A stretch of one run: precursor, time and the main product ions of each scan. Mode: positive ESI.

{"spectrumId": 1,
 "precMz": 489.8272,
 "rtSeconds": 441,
 "Mz": [89.0581, 133.0849, 177.1129, 188.1047, 283.2584, 373.2188, 373.7157, 478.3282, 478.8347, 489.8269],
 "rel_int": [235, 163, 221, 189, 89, 83, 75, 88, 89, 999]}

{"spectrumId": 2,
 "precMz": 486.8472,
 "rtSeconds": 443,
 "Mz": [89.0606, 111.1130, 133.0863, 166.0900, 188.1055, 254.1450, 315.2278, 373.2243, 478.3300, 478.8222],
 "rel_int": [807, 205, 999, 284, 301, 255, 247, 330, 330, 205]}

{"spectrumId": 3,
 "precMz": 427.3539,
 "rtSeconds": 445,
 "Mz": [85.0261, 149.0961, 165.0912, 166.0962, 177.0928, 203.1089, 322.3093, 425.2899, 425.3406, 427.3546],
 "rel_int": [161, 147, 605, 286, 128, 183, 305, 624, 192, 999]}

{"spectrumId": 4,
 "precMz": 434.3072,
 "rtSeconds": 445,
 "Mz": [89.0585, 98.9826, 137.1356, 155.0995, 296.2538, 319.3114, 320.3120, 321.3316, 376.3036, 377.2705],
 "rel_int": [379, 999, 208, 264, 245, 444, 240, 314, 305, 721]}

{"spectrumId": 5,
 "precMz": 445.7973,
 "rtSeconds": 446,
 "Mz": [140.1044, 150.0304, 165.0921, 205.0653, 205.1227, 329.2066, 427.3587, 428.3626, 435.3120, 445.8004],
 "rel_int": [179, 197, 556, 179, 239, 227, 999, 341, 257, 819]}

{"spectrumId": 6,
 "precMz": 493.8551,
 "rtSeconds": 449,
 "Mz": [89.0582, 117.0891, 133.0852, 155.0117, 283.2646, 284.2679, 375.2831, 455.8482, 463.2507, 491.3704],
 "rel_int": [166, 123, 215, 100, 999, 271, 143, 105, 102, 95]}

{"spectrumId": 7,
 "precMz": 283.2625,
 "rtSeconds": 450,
 "Mz": [81.0722, 85.0234, 123.1211, 223.1968, 250.9156, 256.2644, 268.2999, 279.9111, 281.2914, 283.2656],
 "rel_int": [110, 102, 113, 80, 95, 106, 110, 143, 84, 999]}

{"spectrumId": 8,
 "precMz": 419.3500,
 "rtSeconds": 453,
 "Mz": [106.0793, 138.0701, 147.0642, 163.0976, 189.0894, 209.0976, 217.1240, 319.3136, 400.3276, 401.3417],
 "rel_int": [250, 362, 267, 732, 267, 508, 405, 775, 999, 534]}

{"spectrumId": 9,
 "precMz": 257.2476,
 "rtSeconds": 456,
 "Mz": [83.0420, 83.0866, 85.0978, 97.0665, 103.0741, 125.0949, 149.1330, 159.1393, 173.1515, 257.2494],
 "rel_int": [34, 78, 35, 34, 108, 38, 57, 39, 35, 999]}

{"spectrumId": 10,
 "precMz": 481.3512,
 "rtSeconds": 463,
 "Mz": [85.0290, 115.0762, 118.0863, 121.0640, 215.1730, 313.2917, 448.2961, 464.2807, 479.3098, 481.3513],
 "rel_int": [107, 71, 81, 74, 76, 112, 124, 94, 91, 999]}

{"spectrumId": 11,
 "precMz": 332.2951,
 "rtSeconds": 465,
 "Mz": [81.0697, 85.0960, 109.0982, 131.0788, 163.1487, 241.2688, 278.2840, 290.8937, 297.0864, 332.2961],
 "rel_int": [58, 27, 51, 30, 28, 36, 36, 33, 28, 999]}

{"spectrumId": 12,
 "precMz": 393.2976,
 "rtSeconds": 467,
 "Mz": [78.0495, 113.0974, 123.1139, 147.1186, 163.1168, 176.1564, 243.0891, 305.2616, 391.2932, 393.2999],
 "rel_int": [98, 71, 68, 85, 74, 74, 87, 104, 186, 999]}

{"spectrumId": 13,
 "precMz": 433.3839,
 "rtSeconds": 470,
 "Mz": [83.0490, 98.9832, 219.1448, 247.0133, 267.1685, 319.3098, 414.3529, 415.3534, 431.3079, 433.3796],
 "rel_int": [87, 839, 51, 63, 43, 251, 83, 116, 64, 999]}

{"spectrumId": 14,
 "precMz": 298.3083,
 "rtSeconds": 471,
 "Mz": [81.0711, 111.1185, 120.9620, 143.1025, 210.9968, 211.1615, 256.2624, 258.2808, 272.1017, 298.3113],
 "rel_int": [39, 46, 112, 79, 99, 75, 256, 57, 42, 999]}

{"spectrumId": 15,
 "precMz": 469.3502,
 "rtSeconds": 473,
 "Mz": [95.0838, 135.1159, 289.2921, 466.3357, 466.5360, 467.2891, 467.3281, 467.3664, 467.5323, 469.3500],
 "rel_int": [55, 56, 75, 61, 258, 61, 75, 66, 157, 999]}

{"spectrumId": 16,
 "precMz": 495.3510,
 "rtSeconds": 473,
 "Mz": [89.0598, 98.9831, 133.0877, 137.1028, 311.2970, 312.3062, 313.2984, 433.3271, 492.5555, 493.3569],
 "rel_int": [100, 105, 191, 113, 999, 355, 164, 201, 108, 127]}

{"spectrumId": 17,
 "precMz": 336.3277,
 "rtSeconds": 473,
 "Mz": [87.9543, 98.0596, 107.0740, 111.1190, 126.0661, 131.9770, 151.1124, 239.2000, 334.2309, 336.3263],
 "rel_int": [69, 61, 57, 77, 61, 80, 75, 71, 71, 999]}

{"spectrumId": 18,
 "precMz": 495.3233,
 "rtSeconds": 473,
 "Mz": [87.0419, 89.0596, 117.0900, 133.0834, 173.1261, 239.1491, 311.2961, 312.2932, 433.3291, 495.3251],
 "rel_int": [82, 160, 51, 158, 58, 67, 731, 105, 65, 999]}

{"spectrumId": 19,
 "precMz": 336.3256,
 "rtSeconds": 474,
 "Mz": [95.0851, 110.0943, 111.1130, 128.1037, 149.1309, 263.2385, 289.1473, 300.8771, 327.9129, 336.3294],
 "rel_int": [78, 99, 90, 120, 84, 84, 102, 87, 81, 999]}

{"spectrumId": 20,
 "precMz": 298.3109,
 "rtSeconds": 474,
 "Mz": [109.1000, 112.1141, 113.0590, 238.2595, 249.9556, 256.1717, 256.2630, 257.2670, 298.3115],
 "rel_int": [30, 34, 27, 28, 33, 32, 879, 166, 999]}

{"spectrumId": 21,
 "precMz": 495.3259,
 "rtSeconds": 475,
 "Mz": [98.9803, 133.0849, 243.1282, 264.2656, 311.2935, 312.2961, 361.3137, 435.3699, 493.4445, 495.3256],
 "rel_int": [47, 71, 61, 50, 281, 144, 54, 59, 61, 999]}

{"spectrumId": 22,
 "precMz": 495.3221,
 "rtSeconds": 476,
 "Mz": [98.9856, 109.0999, 155.0999, 169.1972, 173.1507, 311.1776, 328.2522, 400.2729, 446.3779, 495.3280],
 "rel_int": [170, 117, 93, 110, 153, 123, 123, 113, 130, 999]}

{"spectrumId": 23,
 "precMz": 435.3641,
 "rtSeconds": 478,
 "Mz": [98.9833, 133.0897, 319.3094, 321.3298, 367.2997, 419.3721, 433.2937, 433.3746],
 "rel_int": [999, 50, 60, 39, 34, 33, 60, 470]}

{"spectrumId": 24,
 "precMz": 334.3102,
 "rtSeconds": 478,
 "Mz": [95.0618, 98.0584, 149.1262, 165.1416, 188.1310, 233.0369, 279.2332, 280.2685, 332.3323, 334.3071],
 "rel_int": [69, 69, 54, 61, 108, 71, 51, 56, 108, 999]}

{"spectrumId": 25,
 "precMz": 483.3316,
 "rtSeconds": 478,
 "Mz": [81.0689, 147.1168, 315.3777, 359.1992, 480.3989, 480.5428, 480.8416, 481.2602, 481.3438, 483.3318],
 "rel_int": [51, 57, 92, 53, 86, 65, 55, 78, 68, 999]}

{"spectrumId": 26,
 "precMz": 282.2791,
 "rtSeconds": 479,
 "Mz": [84.0793, 91.0523, 95.0872, 101.0584, 121.1015, 131.9731, 153.1548, 163.1509, 199.1099, 282.2817],
 "rel_int": [112, 106, 93, 126, 159, 76, 106, 86, 96, 999]}

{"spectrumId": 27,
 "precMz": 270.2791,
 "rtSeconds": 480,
 "Mz": [95.0872, 213.1476, 252.0878],
 "rel_int": [772, 909, 999]}

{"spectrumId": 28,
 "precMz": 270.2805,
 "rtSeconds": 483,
 "Mz": [83.0861, 113.1317, 151.1590, 244.8371, 270.2789],
 "rel_int": [58, 37, 46, 53, 999]}

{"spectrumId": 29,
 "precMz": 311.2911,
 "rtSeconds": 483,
 "Mz": [85.1046, 97.0985, 117.0707, 213.1688, 242.2854, 262.9861, 264.2618, 268.2968, 308.2987],
 "rel_int": [517, 999, 607, 410, 446, 357, 464, 339, 410]}

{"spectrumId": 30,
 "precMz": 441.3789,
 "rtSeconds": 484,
 "Mz": [123.1197, 165.0894, 171.1115, 221.1573, 253.1945, 377.3081, 421.3063, 438.5046, 439.5090, 441.3747],
 "rel_int": [62, 149, 66, 72, 57, 75, 60, 96, 124, 999]}

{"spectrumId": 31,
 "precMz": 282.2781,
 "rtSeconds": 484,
 "Mz": [81.0698, 83.0843, 135.1155, 137.0986, 178.1194, 180.1747, 222.1410, 237.1476, 249.2572, 282.2803],
 "rel_int": [80, 67, 89, 72, 89, 75, 75, 53, 72, 999]}

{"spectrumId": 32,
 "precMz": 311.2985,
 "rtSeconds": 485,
 "Mz": [83.0796, 96.0902, 117.0906, 123.1154, 133.9331, 175.1422, 239.2428, 255.1171, 309.3041, 311.2951],
 "rel_int": [40, 37, 21, 26, 33, 35, 26, 23, 63, 999]}

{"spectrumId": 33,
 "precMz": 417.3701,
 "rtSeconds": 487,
 "Mz": [102.9344, 107.0834, 151.0750, 152.0798, 177.0907, 179.1077, 191.1067, 205.1210, 415.3646, 417.3717],
 "rel_int": [90, 98, 999, 279, 202, 100, 177, 90, 102, 328]}

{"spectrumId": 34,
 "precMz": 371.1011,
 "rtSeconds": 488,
 "Mz": [149.0470, 265.0214, 266.9974, 281.0524, 285.0097, 286.0114, 355.0690, 356.0669, 369.3048, 371.0964],
 "rel_int": [129, 160, 175, 131, 379, 180, 999, 202, 156, 233]}

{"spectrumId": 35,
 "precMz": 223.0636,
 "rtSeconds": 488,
 "Mz": [122.0653, 133.9686, 135.0454, 137.9641, 180.1136, 200.9720, 207.0324, 208.0272, 209.0168, 223.0658],
 "rel_int": [109, 90, 101, 105, 105, 191, 215, 156, 219, 999]}

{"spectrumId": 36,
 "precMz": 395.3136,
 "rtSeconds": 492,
 "Mz": [109.1069, 121.0994, 147.1131, 149.0240, 177.0947, 199.1669, 217.1589, 393.2073, 393.3165, 395.3115],
 "rel_int": [73, 174, 75, 78, 78, 81, 81, 111, 206, 999]}

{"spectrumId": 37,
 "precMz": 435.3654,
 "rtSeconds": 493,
 "Mz": [98.9840, 116.9966, 169.2004, 197.0276, 213.0042, 321.3238, 433.2935, 433.3677],
 "rel_int": [999, 106, 31, 31, 36, 32, 83, 75]}

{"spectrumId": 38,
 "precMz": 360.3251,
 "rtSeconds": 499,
 "Mz": [106.0873, 137.1348, 149.0854, 150.0918, 162.9066, 183.9908, 191.0697, 258.8567, 358.3684, 360.3250],
 "rel_int": [53, 65, 53, 46, 66, 65, 59, 63, 57, 999]}

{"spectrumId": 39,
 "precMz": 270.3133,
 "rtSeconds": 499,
 "Mz": [85.1006, 148.9501, 226.2506, 270.3158],
 "rel_int": [164, 50, 60, 999]}

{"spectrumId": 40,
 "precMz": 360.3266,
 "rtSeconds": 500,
 "Mz": [164.1084, 173.1301, 202.8277, 260.1743, 292.2983, 306.3172, 347.2052, 358.3122, 358.3651, 360.3266],
 "rel_int": [58, 73, 47, 62, 73, 69, 47, 51, 154, 999]}

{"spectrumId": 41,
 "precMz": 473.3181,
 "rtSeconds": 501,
 "Mz": [249.0674, 250.0694, 305.1299, 306.1332, 361.1937, 362.1969, 417.2572, 418.2576, 471.3293, 473.3196],
 "rel_int": [488, 118, 431, 113, 999, 313, 676, 176, 97, 833]}

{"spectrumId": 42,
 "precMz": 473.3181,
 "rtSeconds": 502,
 "Mz": [173.0383, 249.0670, 305.1290, 306.1336, 361.1938, 362.1977, 417.2565, 418.2599, 471.3283, 473.3202],
 "rel_int": [77, 483, 546, 153, 999, 235, 838, 226, 150, 954]}

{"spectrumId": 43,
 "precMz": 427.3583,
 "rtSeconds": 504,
 "Mz": [121.0617, 165.0923, 237.2301, 393.3648, 410.2974, 424.4693, 425.2981, 425.3404, 425.4655, 427.3592],
 "rel_int": [98, 155, 101, 139, 152, 111, 114, 95, 107, 999]}

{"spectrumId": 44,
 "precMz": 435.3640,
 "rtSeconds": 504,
 "Mz": [98.9833, 116.9940, 197.0007, 214.9836, 215.0338, 267.1724, 433.2939],
 "rel_int": [999, 139, 31, 37, 31, 73, 42]}

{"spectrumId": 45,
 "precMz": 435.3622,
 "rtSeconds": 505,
 "Mz": [98.9843, 99.9867, 116.9944, 267.1674, 321.3314, 433.2948, 433.3692],
 "rel_int": [999, 36, 66, 51, 75, 76, 43]}

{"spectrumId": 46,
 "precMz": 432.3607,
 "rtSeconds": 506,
 "Mz": [98.9841, 116.9950, 137.0610, 164.0808, 191.1034, 197.0114, 228.9943, 429.2844, 430.3793, 432.3626],
 "rel_int": [999, 165, 103, 116, 275, 80, 70, 76, 68, 252]}

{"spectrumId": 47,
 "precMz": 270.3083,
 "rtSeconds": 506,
 "Mz": [85.0997, 235.1314, 251.2434],
 "rel_int": [925, 777, 999]}

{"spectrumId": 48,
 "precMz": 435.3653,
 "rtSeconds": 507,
 "Mz": [97.1013, 97.9968, 98.9832, 116.9945, 267.1688, 321.3278],
 "rel_int": [33, 33, 999, 147, 45, 54]}

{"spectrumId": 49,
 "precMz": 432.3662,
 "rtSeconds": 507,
 "Mz": [98.9837, 157.1242, 166.0934, 180.9822, 191.1056, 197.0134, 213.0054, 273.1671, 430.3835, 432.3623],
 "rel_int": [999, 63, 127, 76, 173, 63, 110, 58, 109, 59]}

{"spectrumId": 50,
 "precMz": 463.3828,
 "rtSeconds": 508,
 "Mz": [123.0808, 139.0768, 177.0899, 300.0757, 348.3233, 349.3542, 418.3551, 445.3642, 461.4106, 463.3849],
 "rel_int": [125, 290, 136, 116, 108, 116, 133, 514, 185, 999]}

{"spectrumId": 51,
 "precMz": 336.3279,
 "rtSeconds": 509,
 "Mz": [83.0846, 105.0672, 111.0786, 128.1045, 129.0692, 170.1538, 171.1123, 251.2381, 321.3207, 336.3263],
 "rel_int": [81, 78, 149, 91, 89, 86, 81, 83, 99, 999]}

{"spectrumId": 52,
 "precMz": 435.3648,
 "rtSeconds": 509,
 "Mz": [85.1019, 98.9838, 116.9947, 229.0023, 267.1729, 433.3011],
 "rel_int": [31, 999, 66, 33, 39, 36]}

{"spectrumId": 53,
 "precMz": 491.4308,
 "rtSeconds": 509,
 "Mz": [89.0585, 98.9934, 113.1311, 151.0974, 239.1489, 341.3401, 488.4156, 489.4019, 489.4399, 491.4347],
 "rel_int": [304, 208, 232, 236, 799, 220, 196, 252, 428, 999]}

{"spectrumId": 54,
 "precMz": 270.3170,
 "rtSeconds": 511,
 "Mz": [145.0981, 161.1245, 176.1562],
 "rel_int": [999, 925, 777]}

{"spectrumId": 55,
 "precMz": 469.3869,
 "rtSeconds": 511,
 "Mz": [85.1022, 126.0193, 187.1150, 188.1519, 209.8652, 273.0022, 466.5343, 467.3366, 467.5365, 469.3871],
 "rel_int": [10, 18, 11, 10, 12, 16, 109, 26, 57, 999]}

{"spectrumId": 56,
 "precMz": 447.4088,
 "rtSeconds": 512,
 "Mz": [89.0585, 98.9831, 133.0875, 151.0952, 195.1213, 196.1270, 205.1146, 341.3460, 445.1945, 445.2422],
 "rel_int": [699, 244, 910, 244, 999, 239, 188, 235, 225, 882]}

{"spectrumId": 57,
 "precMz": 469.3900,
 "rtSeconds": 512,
 "Mz": [133.0860, 135.1213, 294.2986, 349.1361, 354.2111, 382.7726, 407.2316, 466.5314, 467.5413, 469.3864],
 "rel_int": [18, 14, 15, 13, 14, 15, 15, 160, 57, 999]}

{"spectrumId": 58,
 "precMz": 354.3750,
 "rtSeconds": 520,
 "Mz": [139.9755, 234.0030, 239.8997, 284.2948, 295.1635, 310.3115, 318.2379, 335.2771, 352.2700, 354.3741],
 "rel_int": [42, 69, 48, 108, 44, 56, 48, 45, 48, 999]}

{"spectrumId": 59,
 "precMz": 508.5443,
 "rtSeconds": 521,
 "Mz": [142.0272, 175.1321, 256.2657, 257.2659, 284.2570, 284.2979, 339.3222, 340.3263, 505.4178, 508.5476],
 "rel_int": [51, 21, 90, 32, 30, 63, 91, 40, 25, 999]}

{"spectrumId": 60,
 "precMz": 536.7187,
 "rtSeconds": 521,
 "Mz": [117.0904, 175.1327, 186.1260, 215.1460, 225.0468, 233.1727, 282.2830, 284.2924, 339.3250, 487.3307],
 "rel_int": [999, 358, 407, 339, 172, 231, 635, 270, 339, 176]}

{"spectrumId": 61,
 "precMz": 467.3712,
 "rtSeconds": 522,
 "Mz": [95.0855, 98.9842, 133.1049, 209.0723, 324.2761, 341.2862, 357.1973, 464.4337, 465.4250, 467.3748],
 "rel_int": [49, 71, 55, 45, 41, 66, 42, 41, 65, 999]}

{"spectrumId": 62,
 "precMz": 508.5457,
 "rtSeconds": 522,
 "Mz": [142.0231, 205.1978, 256.2718, 257.2623, 284.3068, 339.3256, 340.3347, 505.3380, 505.4701, 508.5466],
 "rel_int": [39, 19, 23, 21, 29, 40, 49, 27, 20, 999]}

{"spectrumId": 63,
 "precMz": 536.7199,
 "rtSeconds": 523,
 "Mz": [81.0291, 117.0906, 175.1304, 186.1247, 215.1451, 233.1755, 281.2940, 282.2794, 299.2998, 311.3010],
 "rel_int": [146, 783, 362, 336, 222, 149, 216, 999, 205, 219]}

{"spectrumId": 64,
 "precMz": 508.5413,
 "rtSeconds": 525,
 "Mz": [88.0754, 149.1369, 179.1596, 256.2350, 256.2662, 284.2943, 327.2010, 505.3428, 505.4637, 508.5450],
 "rel_int": [13, 14, 13, 19, 98, 35, 20, 19, 19, 999]}

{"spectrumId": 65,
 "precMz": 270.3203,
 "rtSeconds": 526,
 "Mz": [85.1001, 111.1197, 143.9666, 166.1584, 248.9043, 253.1438, 270.3174],
 "rel_int": [92, 42, 79, 42, 59, 70, 999]}

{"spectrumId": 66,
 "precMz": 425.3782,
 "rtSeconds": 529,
 "Mz": [85.0256, 87.0432, 95.0855, 107.0888, 121.1010, 157.0707, 219.2140, 269.2425, 423.3592, 425.3823],
 "rel_int": [438, 530, 560, 428, 489, 449, 357, 418, 632, 999]}

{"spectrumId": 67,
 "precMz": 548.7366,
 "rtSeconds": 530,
 "Mz": [98.9856, 99.0795, 115.0715, 117.0885, 175.1331, 176.1350, 233.1734, 234.1796, 311.2305, 545.3889],
 "rel_int": [109, 197, 222, 790, 999, 109, 405, 109, 143, 141]}

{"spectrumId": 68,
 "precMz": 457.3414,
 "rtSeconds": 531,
 "Mz": [103.0367, 133.0858, 171.0167, 185.1349, 214.1494, 230.2074, 289.1542, 442.3303, 455.3475, 457.3446],
 "rel_int": [38, 53, 57, 43, 55, 38, 90, 67, 42, 999]}

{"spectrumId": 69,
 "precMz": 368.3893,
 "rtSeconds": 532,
 "Mz": [81.0697, 196.9813, 199.1727, 200.2054, 256.2698, 282.1284, 296.3022, 314.9980, 349.3178, 368.3928],
 "rel_int": [105, 92, 86, 100, 181, 89, 103, 89, 86, 999]}

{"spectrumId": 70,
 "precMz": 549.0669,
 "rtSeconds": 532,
 "Mz": [99.0796, 101.0947, 115.0749, 117.0895, 146.1118, 175.1319, 204.1569, 233.1764, 282.2747, 291.2196],
 "rel_int": [98, 198, 167, 999, 275, 444, 98, 340, 88, 147]}

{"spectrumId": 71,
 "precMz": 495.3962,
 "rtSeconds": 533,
 "Mz": [85.0312, 98.9833, 116.9939, 267.1680, 268.1736, 435.3633, 436.3573, 457.3474, 493.5410, 495.4022],
 "rel_int": [49, 999, 82, 189, 73, 238, 102, 103, 73, 82]}

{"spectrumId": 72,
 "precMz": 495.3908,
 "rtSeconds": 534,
 "Mz": [98.9837, 113.1362, 267.1628, 435.3220, 435.3583, 436.3670, 457.3437, 493.2177, 493.3584, 493.5616],
 "rel_int": [999, 35, 102, 48, 253, 94, 166, 45, 42, 58]}

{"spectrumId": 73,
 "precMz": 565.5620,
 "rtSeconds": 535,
 "Mz": [113.1345, 117.0891, 282.2810, 299.3033, 310.3119, 311.3154, 327.3393, 562.3244, 563.3787, 565.5639],
 "rel_int": [136, 156, 579, 134, 999, 258, 138, 152, 187, 587]}

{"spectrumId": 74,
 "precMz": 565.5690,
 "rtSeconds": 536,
 "Mz": [117.0888, 175.1342, 282.2783, 283.2811, 299.3033, 310.3121, 311.3160, 327.3441, 328.3365, 565.5684],
 "rel_int": [115, 174, 463, 143, 119, 678, 106, 94, 75, 999]}

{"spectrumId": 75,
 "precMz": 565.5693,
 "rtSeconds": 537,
 "Mz": [117.0911, 282.2793, 283.2824, 299.3058, 309.3256, 310.3090, 311.3145, 327.3319, 563.3839, 565.5728],
 "rel_int": [346, 925, 239, 457, 250, 785, 296, 208, 118, 999]}

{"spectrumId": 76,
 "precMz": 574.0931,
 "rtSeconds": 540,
 "Mz": [81.0306, 117.0894, 118.0925, 175.1330, 186.1243, 200.1208, 215.1471, 233.1736, 244.1759, 291.2166],
 "rel_int": [437, 999, 175, 895, 188, 213, 314, 344, 161, 303]}

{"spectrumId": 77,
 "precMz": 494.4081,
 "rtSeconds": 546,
 "Mz": [98.9830, 116.9939, 177.1147, 267.1708, 269.2826, 435.3537, 436.3722, 492.4386, 492.5001, 492.5537],
 "rel_int": [999, 101, 78, 302, 60, 153, 65, 78, 96, 112]}

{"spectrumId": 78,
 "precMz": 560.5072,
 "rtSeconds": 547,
 "Mz": [124.0853, 264.2651, 265.2713, 281.2956, 282.2790, 299.3059, 310.3122, 327.3425, 542.4936, 543.4940],
 "rel_int": [330, 155, 70, 112, 564, 169, 999, 135, 135, 73]}

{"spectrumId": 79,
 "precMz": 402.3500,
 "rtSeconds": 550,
 "Mz": [121.0622, 136.0509, 137.0581, 138.0664, 150.0681, 159.0867, 177.0921, 355.1783, 400.3718, 402.3493],
 "rel_int": [42, 66, 277, 134, 52, 42, 349, 37, 37, 999]}

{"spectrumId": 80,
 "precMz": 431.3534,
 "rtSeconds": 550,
 "Mz": [85.1001, 98.9837, 119.0865, 165.0898, 167.0694, 189.0897, 193.0853, 321.3324, 429.2758, 429.3723],
 "rel_int": [61, 999, 49, 59, 222, 75, 56, 51, 62, 133]}

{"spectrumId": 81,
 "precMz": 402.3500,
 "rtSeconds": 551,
 "Mz": [136.0513, 137.0596, 138.0643, 150.0684, 151.0720, 159.0810, 177.0924, 191.1112, 400.3190, 402.3486],
 "rel_int": [57, 204, 54, 45, 29, 36, 189, 34, 43, 999]}

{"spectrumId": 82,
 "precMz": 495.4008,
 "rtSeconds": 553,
 "Mz": [98.9827, 187.0356, 242.2822, 267.1696, 270.2800, 435.3604, 436.3546, 454.3336, 493.2267, 495.3940],
 "rel_int": [999, 152, 106, 306, 90, 143, 141, 179, 108, 483]}

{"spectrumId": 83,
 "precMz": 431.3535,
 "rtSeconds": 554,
 "Mz": [98.9840, 116.9953, 151.0775, 165.0905, 167.0686, 205.1229, 267.1699, 429.2777, 429.3736, 431.3549],
 "rel_int": [999, 99, 108, 228, 229, 77, 60, 164, 298, 633]}

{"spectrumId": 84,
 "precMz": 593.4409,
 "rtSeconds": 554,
 "Mz": [81.0313, 108.0863, 115.0792, 117.0897, 175.1324, 176.1351, 186.1253, 215.1442, 233.1728, 244.1655],
 "rel_int": [193, 178, 160, 999, 757, 173, 358, 230, 253, 149]}

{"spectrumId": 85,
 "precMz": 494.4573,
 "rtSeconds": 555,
 "Mz": [98.9837, 116.9937, 187.0407, 212.2141, 230.2103, 267.1738, 435.3649, 457.3431, 492.4494, 492.5480],
 "rel_int": [999, 166, 100, 95, 159, 144, 318, 117, 115, 99]}

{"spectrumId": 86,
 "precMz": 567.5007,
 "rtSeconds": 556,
 "Mz": [281.2932, 282.2787, 283.2810, 299.3098, 309.3263, 310.3100, 311.3122, 327.3353, 565.5671, 567.5008],
 "rel_int": [137, 899, 170, 163, 111, 957, 207, 213, 999, 389]}

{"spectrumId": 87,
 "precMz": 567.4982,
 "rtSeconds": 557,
 "Mz": [281.2940, 282.2807, 283.2815, 299.3060, 309.3266, 310.3104, 311.3141, 327.3337, 565.5643, 567.4969],
 "rel_int": [256, 492, 325, 145, 207, 584, 155, 166, 999, 290]}

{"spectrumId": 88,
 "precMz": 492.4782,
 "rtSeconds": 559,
 "Mz": [98.9841, 236.2381, 254.2501, 264.2690, 282.2787, 435.3624, 474.4696, 489.4426, 490.4470, 492.4813],
 "rel_int": [606, 999, 265, 274, 225, 280, 311, 222, 207, 743]}

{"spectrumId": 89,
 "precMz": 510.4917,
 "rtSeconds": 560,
 "Mz": [224.2391, 236.2375, 237.2461, 254.2482, 264.2696, 463.4659, 474.4648, 492.4759, 493.4848, 508.5879],
 "rel_int": [156, 999, 263, 182, 545, 122, 151, 778, 261, 370]}

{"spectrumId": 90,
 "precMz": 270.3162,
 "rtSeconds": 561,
 "Mz": [86.1019, 127.1470, 138.0623, 172.0804, 207.0726, 227.2508, 228.2587, 252.0718, 270.3178],
 "rel_int": [26, 30, 19, 22, 20, 21, 24, 37, 999]}

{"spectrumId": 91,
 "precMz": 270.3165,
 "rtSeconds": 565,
 "Mz": [85.1011, 87.0449, 116.1045, 127.0758, 144.0585, 156.0094, 193.1192, 224.1631, 230.2363, 270.3164],
 "rel_int": [38, 21, 20, 18, 31, 20, 24, 24, 19, 999]}

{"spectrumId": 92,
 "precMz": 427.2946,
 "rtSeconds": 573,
 "Mz": [81.0678, 165.0867, 166.0908, 169.1977, 177.0930, 187.1131, 205.1229, 219.1332, 342.2864, 355.2666],
 "rel_int": [652, 586, 673, 608, 999, 586, 934, 652, 673, 673]}

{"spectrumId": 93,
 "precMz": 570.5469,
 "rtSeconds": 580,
 "Mz": [266.2850, 284.2948, 285.2975, 298.3117, 534.5240, 535.5287, 552.5368, 553.5360, 554.5551, 570.5492],
 "rel_int": [48, 97, 40, 66, 92, 63, 321, 146, 42, 999]}

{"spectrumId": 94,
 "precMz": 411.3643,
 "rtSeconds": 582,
 "Mz": [83.0842, 95.0910, 136.0825, 139.1450, 151.0988, 242.2840, 257.1984, 409.2531, 409.3877, 411.3603],
 "rel_int": [229, 64, 66, 104, 64, 72, 91, 81, 119, 999]}

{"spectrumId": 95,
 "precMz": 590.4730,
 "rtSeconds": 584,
 "Mz": [87.0450, 123.1148, 171.1352, 219.7722, 310.3137, 587.4279, 587.5498, 588.4646, 588.5567, 590.4804],
 "rel_int": [103, 100, 90, 90, 100, 161, 503, 150, 111, 999]}

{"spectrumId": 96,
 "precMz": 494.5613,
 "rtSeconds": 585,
 "Mz": [87.0463, 98.9840, 214.9501, 323.2127, 335.1868, 417.4165, 491.4601, 492.3792, 492.5500, 494.5651],
 "rel_int": [45, 232, 46, 45, 45, 48, 63, 44, 65, 999]}

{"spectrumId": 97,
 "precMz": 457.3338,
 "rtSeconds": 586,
 "Mz": [80.9490, 193.1557, 270.2412, 353.2261, 369.2147, 411.2772, 412.2603, 416.3122, 455.1269, 455.3430],
 "rel_int": [444, 537, 500, 500, 407, 999, 444, 481, 462, 870]}

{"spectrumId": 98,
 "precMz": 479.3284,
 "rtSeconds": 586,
 "Mz": [98.9844, 149.1302, 256.2592, 267.1808, 311.1359, 363.3736, 435.3613, 436.4137, 477.4437, 479.3238],
 "rel_int": [740, 73, 75, 59, 67, 111, 93, 79, 359, 999]}

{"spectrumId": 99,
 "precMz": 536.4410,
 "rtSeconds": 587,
 "Mz": [133.0992, 160.1189, 211.1533, 264.2723, 282.2790, 293.2295, 444.3739, 446.3823, 479.3276, 536.4351],
 "rel_int": [129, 139, 184, 271, 609, 169, 529, 201, 246, 999]}

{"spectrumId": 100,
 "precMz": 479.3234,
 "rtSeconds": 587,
 "Mz": [98.9844, 116.9945, 124.9359, 217.1012, 311.1393, 363.3847, 435.3580, 476.3083, 477.4405, 479.3227],
 "rel_int": [441, 86, 99, 81, 170, 88, 163, 106, 282, 999]}

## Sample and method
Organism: Homo sapiens
Acquired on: maXis
Study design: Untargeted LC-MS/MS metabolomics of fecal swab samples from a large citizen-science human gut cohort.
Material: feces
Clinical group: healthy
Extract: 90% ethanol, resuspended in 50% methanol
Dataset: AmericanGut3K dataset
Keywords: Fecal
Accession: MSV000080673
